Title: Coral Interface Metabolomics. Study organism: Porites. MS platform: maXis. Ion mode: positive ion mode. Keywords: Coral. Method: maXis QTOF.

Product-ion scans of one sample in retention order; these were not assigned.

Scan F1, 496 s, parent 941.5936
mz,intensity
223.1525,104
247.2034,121
259.2037,102
359.2535,104
373.2182,112
431.2523,102
442.3490,124
533.3429,717
541.4943,115
542.4013,128
543.3879,170
609.2105,670
610.2060,402
611.2147,159
627.2126,110
630.2291,104
693.5486,108
771.4737,104
845.0250,123
882.9026,110
923.5731,139
941.5933,999

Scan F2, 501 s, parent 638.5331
mz,intensity
79.0518,105
85.0271,322
85.0636,100
85.0942,90
109.1005,97
121.0938,150
122.9934,87
123.1146,90
125.1234,104
150.9887,97
177.1614,194
195.1752,137
244.3020,93
258.8100,93
265.2520,120
275.1953,92
279.2000,115
297.2036,328
298.2028,89
307.2440,96
636.5215,89
638.5327,999

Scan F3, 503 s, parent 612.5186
mz,intensity
85.0273,215
93.0688,155
97.0966,171
121.1004,155
123.1204,155
125.0634,194
144.1098,166
151.1085,161
159.0794,155
167.1430,247
169.1005,187
233.1293,152
235.1444,196
269.1714,215
269.2131,150
297.2012,161
323.1313,157
355.1508,185
383.2308,152
479.4182,189
553.3176,189
612.5176,999

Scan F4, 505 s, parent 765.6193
mz,intensity
85.0454,175
176.0657,144
184.0739,128
198.8667,122
209.0776,144
226.7783,128
254.8238,148
291.9855,128
370.7461,142
381.2965,743
382.3031,185
388.7083,230
407.3112,999
407.4212,156
408.3127,441
409.3145,175
432.6904,213
442.7355,128
550.6110,205
552.6083,164
560.4052,136
606.5750,134

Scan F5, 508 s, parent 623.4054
mz,intensity
80.9490,140
101.0178,164
109.1077,152
122.1034,150
149.0894,152
151.1426,159
161.1318,330
162.1301,240
177.0904,183
224.8751,142
297.1916,150
337.2540,140
351.1982,157
387.2308,150
464.1467,140
467.3040,142
486.9687,150
501.3321,145
531.3459,251
532.3536,309
560.3856,275
623.4044,999

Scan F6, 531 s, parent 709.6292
mz,intensity
95.0831,107
169.1552,114
189.1208,85
195.1755,89
256.8215,101
280.8167,78
300.8766,92
337.1226,69
346.8642,89
357.6651,85
358.2480,78
365.3023,158
365.3679,76
366.3065,142
367.3181,999
368.2842,75
368.3213,283
371.7793,90
387.1790,85
417.2942,85
418.3100,71
564.0433,88

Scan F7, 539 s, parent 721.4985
mz,intensity
100.8740,57
131.0876,62
167.9808,56
184.8855,54
188.9482,60
193.1192,57
232.8197,59
244.9113,55
296.9572,63
297.8189,56
301.9152,59
306.9061,57
347.9589,61
352.9063,60
361.2188,57
365.1435,58
386.6978,54
403.9171,58
560.4418,64
659.5092,100
709.6067,65
721.4997,999

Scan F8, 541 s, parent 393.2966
mz,intensity
121.0333,91
130.9989,79
132.9790,71
142.8477,111
147.0358,52
149.0223,999
150.0245,212
152.1120,59
154.1266,92
159.0067,103
163.1137,69
179.1093,53
184.8872,105
187.0326,60
213.1237,72
215.1163,88
268.1706,61
289.1692,72
305.2335,69
333.1524,71
334.1509,80
350.1597,61

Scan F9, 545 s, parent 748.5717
mz,intensity
82.9391,142
91.0488,125
104.1033,534
135.1123,180
174.0531,151
196.8699,137
256.8203,255
314.7758,168
315.0984,156
321.0900,132
371.7841,149
372.7490,158
373.7745,191
374.7386,338
376.7320,201
425.7332,156
427.7317,130
428.6948,201
430.6974,510
431.7346,189
485.6949,250
748.5736,999

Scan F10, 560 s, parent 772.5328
mz,intensity
125.1125,59
138.9030,64
147.0119,67
179.1068,67
221.9221,59
260.9543,69
271.8130,70
272.2457,59
364.2787,61
374.7311,59
430.6944,68
432.6913,60
445.8306,60
541.1295,77
552.6134,78
603.6313,65
606.5800,69
608.5750,67
610.4877,84
610.5696,91
611.4924,71
772.5320,999

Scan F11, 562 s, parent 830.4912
mz,intensity
124.0873,134
170.0330,141
172.0401,107
173.0349,107
173.1264,126
209.0373,140
226.0125,102
296.7843,122
304.8623,117
321.2939,122
342.1530,121
345.1859,111
360.2567,115
403.7980,104
452.8253,107
457.7953,109
459.7881,106
487.4037,102
574.6592,102
580.6025,122
772.5346,999
773.5342,220

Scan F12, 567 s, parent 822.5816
mz,intensity
171.0974,160
184.0704,111
224.0242,140
233.0202,133
245.0641,115
272.7903,115
283.1035,164
307.1434,120
311.1664,142
314.7895,124
425.2261,137
435.2910,111
447.8726,122
552.0506,122
588.1614,142
757.9622,115
760.5147,120
763.5110,999
764.5172,582
765.5294,224
784.9048,142
822.5842,257
